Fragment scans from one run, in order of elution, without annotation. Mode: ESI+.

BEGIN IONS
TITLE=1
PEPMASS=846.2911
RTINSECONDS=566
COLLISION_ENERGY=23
102.128 7
149.045 12
167.056 5
184.073 100
185.077 7
221.084 63
225.043 23
239.095 52
281.051 15
295.103 75
299.061 20
313.115 11
355.070 6
369.122 51
398.052 4
433.895 5
661.611 16
787.564 4
END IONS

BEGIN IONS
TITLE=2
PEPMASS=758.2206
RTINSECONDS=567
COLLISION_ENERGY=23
149.045 15
167.056 5
184.073 100
202.089 7
221.084 23
225.043 11
239.096 12
250.252 6
281.051 43
295.103 11
299.062 92
341.018 12
355.070 39
359.028 37
369.122 8
415.036 39
429.089 57
503.107 57
END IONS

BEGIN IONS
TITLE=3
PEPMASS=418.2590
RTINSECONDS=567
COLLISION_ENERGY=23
79.065 46
188.052 62
202.066 100
207.885 57
222.767 50
END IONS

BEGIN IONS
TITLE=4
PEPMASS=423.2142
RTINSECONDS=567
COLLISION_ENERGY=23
89.060 1
101.045 1
133.086 1
228.963 1
423.214 100
END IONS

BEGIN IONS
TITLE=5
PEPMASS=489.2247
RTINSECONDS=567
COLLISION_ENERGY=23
103.955 1
129.831 1
235.789 1
377.190 2
418.997 1
433.251 3
489.225 100
END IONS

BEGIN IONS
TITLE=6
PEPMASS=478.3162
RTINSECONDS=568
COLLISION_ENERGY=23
56.265 90
61.474 85
64.908 87
71.649 81
149.748 94
158.555 89
199.050 95
366.105 100
END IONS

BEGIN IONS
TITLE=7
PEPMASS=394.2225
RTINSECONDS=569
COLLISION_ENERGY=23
70.917 52
71.056 51
202.089 100
228.967 76
239.044 60
END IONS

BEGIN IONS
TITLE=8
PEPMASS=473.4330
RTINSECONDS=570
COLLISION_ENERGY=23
59.036 5
141.045 4
193.898 4
228.964 4
430.355 5
453.949 4
473.433 100
END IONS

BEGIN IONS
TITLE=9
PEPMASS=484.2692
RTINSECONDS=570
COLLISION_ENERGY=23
69.941 5
107.967 5
133.086 6
235.175 5
259.037 5
399.177 9
433.803 6
484.274 100
END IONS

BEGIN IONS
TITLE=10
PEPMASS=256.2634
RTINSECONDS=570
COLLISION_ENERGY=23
256.263 100
END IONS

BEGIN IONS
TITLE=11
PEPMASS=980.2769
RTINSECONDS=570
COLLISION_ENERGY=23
149.045 13
167.055 8
221.084 38
225.043 19
239.095 26
281.051 36
285.010 3
295.103 17
299.062 78
341.018 13
355.070 100
359.029 38
369.122 7
373.081 3
415.036 33
429.089 92
489.056 5
503.108 35
END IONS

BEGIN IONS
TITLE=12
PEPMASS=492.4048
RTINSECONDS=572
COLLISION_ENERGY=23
83.959 46
104.859 44
109.862 39
110.901 44
117.989 42
135.081 63
202.089 72
228.966 100
232.899 52
312.922 45
352.929 45
425.451 44
END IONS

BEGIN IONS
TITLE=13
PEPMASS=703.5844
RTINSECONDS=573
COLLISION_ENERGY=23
184.073 4
703.584 100
END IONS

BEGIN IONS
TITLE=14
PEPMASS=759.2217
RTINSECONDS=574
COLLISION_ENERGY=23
184.073 100
202.089 7
221.084 7
228.967 9
281.052 19
282.051 16
299.061 39
300.064 19
355.071 15
356.071 11
359.028 17
360.031 10
415.037 10
416.038 13
429.089 17
430.088 17
503.107 13
504.109 26
END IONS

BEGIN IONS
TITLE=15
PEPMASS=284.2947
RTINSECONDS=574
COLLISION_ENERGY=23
284.295 100
END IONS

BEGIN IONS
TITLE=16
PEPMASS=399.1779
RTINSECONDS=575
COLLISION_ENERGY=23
57.070 1
116.107 1
134.118 1
228.965 1
380.352 1
381.354 1
399.177 100
END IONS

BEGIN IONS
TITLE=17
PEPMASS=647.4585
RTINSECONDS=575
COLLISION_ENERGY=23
441.292 1
647.458 100
END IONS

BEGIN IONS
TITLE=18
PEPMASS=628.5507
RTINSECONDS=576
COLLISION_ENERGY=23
147.921 43
202.089 100
228.960 59
228.971 65
435.100 52
END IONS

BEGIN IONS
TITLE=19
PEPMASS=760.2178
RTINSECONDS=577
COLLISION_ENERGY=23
184.073 100
202.078 6
281.051 4
299.061 7
300.063 2
301.058 3
355.069 4
357.068 4
415.034 2
417.034 3
429.090 5
430.089 4
431.086 5
503.107 3
504.108 3
505.105 8
760.219 6
END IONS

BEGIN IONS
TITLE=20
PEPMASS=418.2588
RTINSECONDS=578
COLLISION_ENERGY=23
59.998 18
73.011 17
73.069 17
87.118 16
143.839 19
158.022 16
165.133 15
186.888 19
202.078 100
203.082 19
228.968 46
253.181 16
279.194 20
END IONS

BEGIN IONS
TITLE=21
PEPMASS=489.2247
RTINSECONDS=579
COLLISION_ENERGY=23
53.932 1
195.136 1
202.089 2
228.971 1
279.919 1
314.283 1
377.189 3
433.250 3
455.788 1
489.226 100
END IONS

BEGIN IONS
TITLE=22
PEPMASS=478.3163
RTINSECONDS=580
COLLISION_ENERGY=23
55.021 70
65.949 74
90.028 100
186.949 88
196.900 68
318.082 90
441.317 71
470.942 68
END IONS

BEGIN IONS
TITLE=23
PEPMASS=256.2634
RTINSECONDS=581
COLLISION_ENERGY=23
256.263 100
END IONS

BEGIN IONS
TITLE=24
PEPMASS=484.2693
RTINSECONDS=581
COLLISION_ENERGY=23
95.092 5
107.967 6
121.953 5
131.136 4
133.086 6
228.963 6
367.296 5
399.178 14
466.222 5
467.356 7
484.275 100
END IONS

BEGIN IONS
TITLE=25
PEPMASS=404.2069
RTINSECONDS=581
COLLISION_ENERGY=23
60.003 80
70.998 88
75.907 80
162.970 77
218.809 91
228.961 100
281.286 75
END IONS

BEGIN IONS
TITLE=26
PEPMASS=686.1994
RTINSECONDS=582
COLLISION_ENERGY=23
108.144 9
221.085 18
239.095 13
341.019 15
342.017 13
355.071 33
356.072 12
357.067 51
359.029 21
360.030 16
361.026 20
426.660 9
429.088 52
430.089 42
431.086 100
643.586 11
644.582 11
686.201 16
END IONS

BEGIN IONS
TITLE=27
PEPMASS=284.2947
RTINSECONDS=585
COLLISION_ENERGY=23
284.294 100
END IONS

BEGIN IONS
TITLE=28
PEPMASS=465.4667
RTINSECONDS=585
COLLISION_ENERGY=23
98.874 31
129.900 31
130.886 28
219.211 48
237.222 100
255.232 39
378.872 34
391.307 25
401.893 25
404.969 32
447.316 27
END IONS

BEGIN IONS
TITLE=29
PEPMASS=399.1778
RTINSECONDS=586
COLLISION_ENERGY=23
116.107 1
127.112 1
134.118 1
202.066 1
380.353 1
381.355 1
399.178 100
END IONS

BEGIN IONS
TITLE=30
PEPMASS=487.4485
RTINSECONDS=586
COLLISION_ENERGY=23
68.063 11
75.036 10
228.964 14
307.971 12
313.162 10
318.196 10
469.182 34
487.447 100
END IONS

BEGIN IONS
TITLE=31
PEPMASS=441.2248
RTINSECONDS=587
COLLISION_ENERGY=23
183.893 1
191.049 1
228.964 1
238.060 1
262.854 1
284.828 1
441.224 100
END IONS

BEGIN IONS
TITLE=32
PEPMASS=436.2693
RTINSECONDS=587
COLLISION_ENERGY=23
205.936 52
216.121 50
228.959 92
228.971 100
332.728 52
347.669 61
END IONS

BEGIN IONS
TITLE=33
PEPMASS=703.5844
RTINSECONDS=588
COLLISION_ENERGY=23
184.073 2
703.583 100
END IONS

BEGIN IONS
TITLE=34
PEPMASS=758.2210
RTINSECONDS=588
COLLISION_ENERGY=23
90.977 5
149.045 14
167.056 7
184.073 66
221.085 16
225.043 11
239.095 13
251.310 5
281.051 34
295.104 7
299.062 100
341.018 8
355.070 44
359.029 35
415.036 40
429.088 62
503.107 54
737.983 4
END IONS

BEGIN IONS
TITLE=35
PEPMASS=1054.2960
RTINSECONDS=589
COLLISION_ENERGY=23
149.045 13
167.056 4
221.084 30
225.043 12
239.095 24
281.051 21
285.010 3
295.103 11
299.062 48
341.018 10
355.070 100
359.029 19
369.123 3
415.037 23
429.089 36
489.055 3
503.107 15
577.127 3
END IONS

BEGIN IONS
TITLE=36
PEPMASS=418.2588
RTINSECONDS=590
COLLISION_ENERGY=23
102.851 57
228.965 100
230.055 57
END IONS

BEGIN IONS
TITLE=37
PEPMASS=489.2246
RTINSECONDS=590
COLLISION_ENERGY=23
61.918 1
73.085 1
121.063 1
126.856 1
228.964 1
284.840 1
287.128 1
300.788 1
377.188 2
427.369 1
433.251 2
441.717 1
489.225 100
END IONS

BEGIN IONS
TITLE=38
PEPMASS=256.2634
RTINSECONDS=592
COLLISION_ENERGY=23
256.263 100
END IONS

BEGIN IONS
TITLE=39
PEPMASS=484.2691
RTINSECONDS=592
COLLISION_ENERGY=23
195.237 5
214.838 5
228.961 10
228.972 6
327.201 6
344.728 5
399.177 10
467.357 11
484.274 100
END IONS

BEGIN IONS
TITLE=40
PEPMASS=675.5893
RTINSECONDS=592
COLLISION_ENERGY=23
86.092 79
89.060 100
102.097 72
133.085 89
155.097 75
191.028 83
268.835 69
368.981 75
END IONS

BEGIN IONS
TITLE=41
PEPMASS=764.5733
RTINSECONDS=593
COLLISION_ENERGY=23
85.101 4
102.128 100
184.074 4
202.078 17
228.959 3
228.971 4
256.813 2
336.704 2
393.199 3
467.375 3
491.375 4
500.399 3
519.156 3
592.177 2
607.389 15
663.451 20
END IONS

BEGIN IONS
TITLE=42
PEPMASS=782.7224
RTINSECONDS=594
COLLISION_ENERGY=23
102.128 100
146.982 10
184.073 96
202.078 52
406.790 7
496.365 7
577.525 7
599.501 20
699.510 8
723.490 43
END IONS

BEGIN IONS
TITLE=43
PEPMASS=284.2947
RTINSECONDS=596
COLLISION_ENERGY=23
284.294 100
END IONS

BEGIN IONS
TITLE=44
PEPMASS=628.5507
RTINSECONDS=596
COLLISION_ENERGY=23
228.963 100
367.007 76
501.047 71
530.070 70
541.954 72
END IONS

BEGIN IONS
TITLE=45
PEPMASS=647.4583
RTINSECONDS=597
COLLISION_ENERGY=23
441.291 1
647.458 100
END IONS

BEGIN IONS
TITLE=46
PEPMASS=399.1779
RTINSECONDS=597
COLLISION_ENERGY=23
57.070 1
116.107 1
127.112 1
128.115 1
134.118 1
228.967 1
380.353 1
381.355 1
399.178 100
END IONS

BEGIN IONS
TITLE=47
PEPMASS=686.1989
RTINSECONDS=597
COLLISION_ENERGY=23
73.047 10
221.085 14
228.971 9
239.096 16
342.019 9
355.070 34
356.070 26
357.068 46
359.029 26
360.029 18
361.027 24
384.320 12
429.089 52
430.087 37
431.086 100
479.832 10
643.590 11
644.583 10
END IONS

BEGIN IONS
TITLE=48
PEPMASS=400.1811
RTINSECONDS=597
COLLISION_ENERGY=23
67.010 1
147.814 2
208.145 1
286.226 1
310.698 1
321.966 1
376.703 1
400.181 100
END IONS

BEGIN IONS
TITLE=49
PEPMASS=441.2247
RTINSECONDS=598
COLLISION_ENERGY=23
121.842 1
182.804 1
189.180 1
225.913 1
377.985 1
429.401 1
441.224 100
END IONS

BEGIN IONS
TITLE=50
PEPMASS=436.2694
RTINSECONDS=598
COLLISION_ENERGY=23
59.257 40
82.878 39
106.188 38
161.366 46
177.537 44
196.427 40
228.966 100
244.404 42
366.605 39
END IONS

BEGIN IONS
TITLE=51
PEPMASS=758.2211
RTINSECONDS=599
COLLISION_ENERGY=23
149.045 15
167.056 13
184.073 64
202.089 9
221.084 23
225.043 15
228.966 9
239.095 24
281.051 56
295.104 9
299.062 100
341.019 20
355.070 55
359.028 37
415.036 51
429.088 67
503.107 63
758.222 9
END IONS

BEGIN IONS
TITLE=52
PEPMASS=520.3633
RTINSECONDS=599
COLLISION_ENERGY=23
183.089 66
202.089 100
228.962 93
240.106 49
END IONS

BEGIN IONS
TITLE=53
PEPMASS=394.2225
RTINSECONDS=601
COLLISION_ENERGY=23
103.040 94
109.874 90
149.125 100
362.942 83
END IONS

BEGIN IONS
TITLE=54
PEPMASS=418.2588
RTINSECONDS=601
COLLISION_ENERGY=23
75.873 49
101.069 50
176.781 50
201.071 55
228.964 100
242.166 58
END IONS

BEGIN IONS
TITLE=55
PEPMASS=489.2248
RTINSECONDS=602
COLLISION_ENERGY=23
162.911 1
377.187 2
400.986 2
433.250 2
489.225 100
END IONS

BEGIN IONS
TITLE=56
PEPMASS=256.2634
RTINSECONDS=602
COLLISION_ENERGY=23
256.263 100
END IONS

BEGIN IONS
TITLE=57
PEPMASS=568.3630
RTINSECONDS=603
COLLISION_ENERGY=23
97.916 38
202.066 96
202.089 75
262.143 39
483.270 100
END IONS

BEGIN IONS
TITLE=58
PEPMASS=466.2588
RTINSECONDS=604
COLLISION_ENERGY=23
102.080 77
234.771 73
298.970 100
338.969 80
373.001 76
END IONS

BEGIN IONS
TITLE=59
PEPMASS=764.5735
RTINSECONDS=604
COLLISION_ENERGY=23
81.056 3
85.102 3
97.907 2
102.128 100
110.049 2
139.873 3
184.074 10
228.969 5
412.170 3
483.710 3
491.374 4
519.883 2
523.597 3
551.331 4
607.392 9
663.453 25
724.191 3
746.724 3
END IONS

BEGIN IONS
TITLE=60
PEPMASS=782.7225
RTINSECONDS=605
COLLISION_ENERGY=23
102.128 100
146.982 7
184.073 86
202.089 14
210.929 7
228.967 16
480.583 9
509.424 8
529.545 8
599.499 19
603.707 8
706.709 7
723.491 39
746.982 7
END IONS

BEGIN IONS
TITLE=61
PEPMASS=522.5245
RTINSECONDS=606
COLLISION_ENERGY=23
107.135 45
165.061 44
202.089 100
228.963 65
END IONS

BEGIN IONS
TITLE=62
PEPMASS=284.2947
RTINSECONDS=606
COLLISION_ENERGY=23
284.294 100
END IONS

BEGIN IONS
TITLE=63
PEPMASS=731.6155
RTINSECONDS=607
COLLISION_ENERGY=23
184.074 1
228.971 1
731.615 100
END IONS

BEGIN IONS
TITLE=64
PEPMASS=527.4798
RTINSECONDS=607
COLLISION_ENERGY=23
133.086 2
228.966 5
230.263 2
407.943 2
425.135 2
456.455 2
527.479 100
END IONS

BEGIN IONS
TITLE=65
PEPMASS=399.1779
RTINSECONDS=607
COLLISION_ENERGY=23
57.070 1
116.107 1
127.112 1
134.118 1
228.971 1
380.353 1
381.355 1
399.178 100
END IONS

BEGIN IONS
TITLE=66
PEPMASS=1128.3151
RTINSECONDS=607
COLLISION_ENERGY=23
149.045 17
221.084 42
225.043 20
239.095 31
281.051 27
295.103 15
299.062 47
300.062 11
341.017 15
355.070 100
356.070 45
359.028 28
360.029 14
415.036 19
416.037 9
429.088 62
430.089 45
503.106 9
END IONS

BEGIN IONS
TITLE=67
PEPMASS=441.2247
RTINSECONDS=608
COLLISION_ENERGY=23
67.080 1
202.078 5
203.081 1
228.967 1
231.216 1
301.940 1
357.905 1
441.224 100
END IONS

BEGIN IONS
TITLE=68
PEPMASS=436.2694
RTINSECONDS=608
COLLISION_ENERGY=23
77.909 17
201.126 14
202.078 100
228.961 18
325.828 17
434.524 16
END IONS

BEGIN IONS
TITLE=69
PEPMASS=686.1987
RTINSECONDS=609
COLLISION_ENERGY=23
202.078 45
203.082 8
221.085 9
225.043 11
239.096 10
274.092 7
299.061 8
355.070 39
356.071 18
357.068 37
359.029 26
360.030 16
361.026 28
429.088 61
430.090 41
431.087 100
468.859 7
643.585 18
END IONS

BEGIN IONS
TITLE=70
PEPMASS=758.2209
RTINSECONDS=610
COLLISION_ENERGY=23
149.045 13
167.056 7
184.073 60
202.079 22
221.085 22
225.043 7
228.964 7
239.095 16
281.051 48
295.104 11
299.062 100
315.820 5
341.018 13
355.070 41
359.029 34
415.036 47
429.089 72
503.107 71
END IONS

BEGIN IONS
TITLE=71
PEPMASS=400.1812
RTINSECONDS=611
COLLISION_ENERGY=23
61.905 1
224.272 1
242.997 2
400.181 100
END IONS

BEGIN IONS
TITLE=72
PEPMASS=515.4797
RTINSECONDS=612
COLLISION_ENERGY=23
188.145 2
228.970 4
515.479 100
END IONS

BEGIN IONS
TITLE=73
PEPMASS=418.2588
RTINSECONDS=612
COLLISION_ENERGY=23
91.923 99
103.923 100
228.972 97
END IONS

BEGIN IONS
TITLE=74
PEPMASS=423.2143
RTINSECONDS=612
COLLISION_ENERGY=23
50.966 1
51.038 1
127.167 1
148.852 1
228.971 2
413.108 1
423.214 100
END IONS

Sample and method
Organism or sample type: Homo sapiens
MS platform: Thermo Orbitrap Exploris 240
Material: cultured fibroblast cells
Time: 24 hours post infection
Treatment: HCMV infection (TB40/E-GFP)
Strain: HFF-hTERT fibroblasts
Sample: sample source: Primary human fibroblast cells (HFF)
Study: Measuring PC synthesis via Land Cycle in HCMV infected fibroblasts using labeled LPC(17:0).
